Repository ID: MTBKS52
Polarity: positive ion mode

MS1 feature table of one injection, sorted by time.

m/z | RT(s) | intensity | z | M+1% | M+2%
588.143 | 249 | 2.0e1 | - | - | -
1747.361 | 250 | 6.1e1 | 1 | 89 | 49
591.609 | 250 | 5.0e1 | - | - | -
330.554 | 250 | 4.5e1 | - | - | -
445.109 | 250 | 4.2e1 | - | - | -
1746.334 | 250 | 3.9e1 | - | - | -
1751.376 | 250 | 1.5e1 | - | - | -
665.079 | 250 | 4.8e1 | - | - | -
310.036 | 250 | 2.4e1 | - | - | -
584.124 | 250 | 2.0e1 | - | - | -
901.149 | 250 | 1.9e1 | - | - | -
533.162 | 251 | 1.7e1 | - | - | -
531.591 | 251 | 1.5e1 | - | - | -
451.130 | 252 | 1.6e1 | - | - | -
331.050 | 252 | 1.4e1 | - | - | -
186.959 | 253 | 3.6e1 | - | - | -
757.217 | 254 | 5.9e1 | - | - | -
112.013 | 254 | 1.6e1 | - | - | -
111.984 | 254 | 1.4e1 | - | - | -
111.019 | 254 | 3.9e1 | - | - | -
610.262 | 255 | 3.8e1 | - | - | -
128.952 | 255 | 3.7e1 | - | - | -
102.088 | 255 | 2.2e1 | - | - | -
235.551 | 255 | 5.8e1 | - | - | -
168.065 | 255 | 3.2e1 | - | - | -
449.111 | 256 | 3.8e1 | - | - | -
1837.379 | 257 | 6.6e1 | - | - | -
1190.316 | 257 | 4.5e1 | - | - | -
633.112 | 257 | 2.9e1 | - | - | -
325.043 | 257 | 2.5e1 | - | - | -
604.086 | 257 | 1.9e1 | - | - | -
518.216 | 258 | 1.5e1 | - | - | -
536.219 | 258 | 3.2e1 | - | - | -
325.043 | 258 | 2.5e1 | - | - | -
690.091 | 258 | 2.3e1 | - | - | -
945.641 | 258 | 2.2e1 | - | - | -
945.152 | 258 | 1.6e1 | - | - | -
280.179 | 259 | 1.3e1 | - | - | -
279.171 | 259 | 4.3e1 | - | - | -
102.089 | 259 | 2.4e1 | - | - | -
694.079 | 259 | 2.4e1 | - | - | -
114.969 | 259 | 1.5e1 | - | - | -
186.957 | 260 | 3.1e1 | - | - | -
817.220 | 260 | 2.0e1 | - | - | -
115.962 | 260 | 1.4e1 | - | - | -
100.507 | 260 | 1.4e1 | - | - | -
815.224 | 261 | 3.7e1 | - | - | -
611.157 | 261 | 6.8e1 | - | - | -
593.152 | 261 | 4.5e1 | - | - | -
608.955 | 261 | 2.1e1 | - | - | -
741.204 | 262 | 5.2e1 | - | - | -
609.305 | 262 | 2.0e1 | - | - | -
112.016 | 262 | 1.9e1 | - | - | -
105.032 | 263 | 4.4e1 | - | - | -
518.210 | 263 | 3.6e1 | - | - | -
147.043 | 263 | 2.8e1 | - | - | -
427.029 | 263 | 2.4e1 | - | - | -
594.132 | 263 | 1.5e1 | - | - | -
433.112 | 263 | 2.8e1 | - | - | -
102.093 | 263 | 1.9e1 | - | - | -
771.205 | 264 | 6.6e1 | 1 | 58 | -
771.217 | 264 | 5.3e1 | - | - | -
820.192 | 264 | 2.8e1 | - | - | -
840.121 | 265 | 4.5e1 | - | - | -
623.123 | 265 | 4.1e1 | - | - | -
1435.303 | 265 | 1.6e1 | - | - | -
647.153 | 265 | 6.0e1 | - | - | -
841.119 | 265 | 4.9e1 | - | - | -
801.180 | 265 | 4.0e1 | 1 | 59 | -
373.241 | 265 | 3.9e1 | - | - | -
1464.294 | 265 | 3.9e1 | - | - | -
630.194 | 265 | 3.9e1 | - | - | -
625.415 | 265 | 3.7e1 | - | - | -
730.188 | 265 | 1.3e1 | - | - | -
219.101 | 266 | 5.8e1 | - | - | -
340.544 | 266 | 1.3e1 | - | - | -
340.047 | 266 | 3.1e1 | - | - | -
565.161 | 268 | 4.4e1 | - | - | -
177.051 | 268 | 1.8e1 | - | - | -
496.212 | 270 | 5.8e1 | - | - | -
771.205 | 270 | 5.6e1 | - | - | -
114.969 | 270 | 1.6e1 | - | - | -
802.219 | 270 | 4.7e1 | - | - | -
536.223 | 270 | 4.2e1 | - | - | -
186.955 | 270 | 3.0e1 | - | - | -
154.996 | 270 | 2.5e1 | - | - | -
655.147 | 271 | 2.1e1 | - | - | -
235.176 | 271 | 1.4e1 | - | - | -
593.146 | 271 | 5.4e1 | - | - | -
331.073 | 271 | 2.6e1 | - | - | -
127.039 | 271 | 2.0e1 | - | - | -
177.051 | 271 | 1.3e1 | - | - | -
777.084 | 272 | 3.6e1 | - | - | -
102.091 | 272 | 2.5e1 | - | - | -
201.120 | 272 | 1.8e1 | - | - | -
111.018 | 272 | 4.6e1 | - | - | -
115.965 | 272 | 1.9e1 | - | - | -
611.155 | 273 | 5.4e1 | - | - | -
515.153 | 273 | 2.1e1 | - | - | -
609.184 | 274 | 5.3e1 | - | - | -
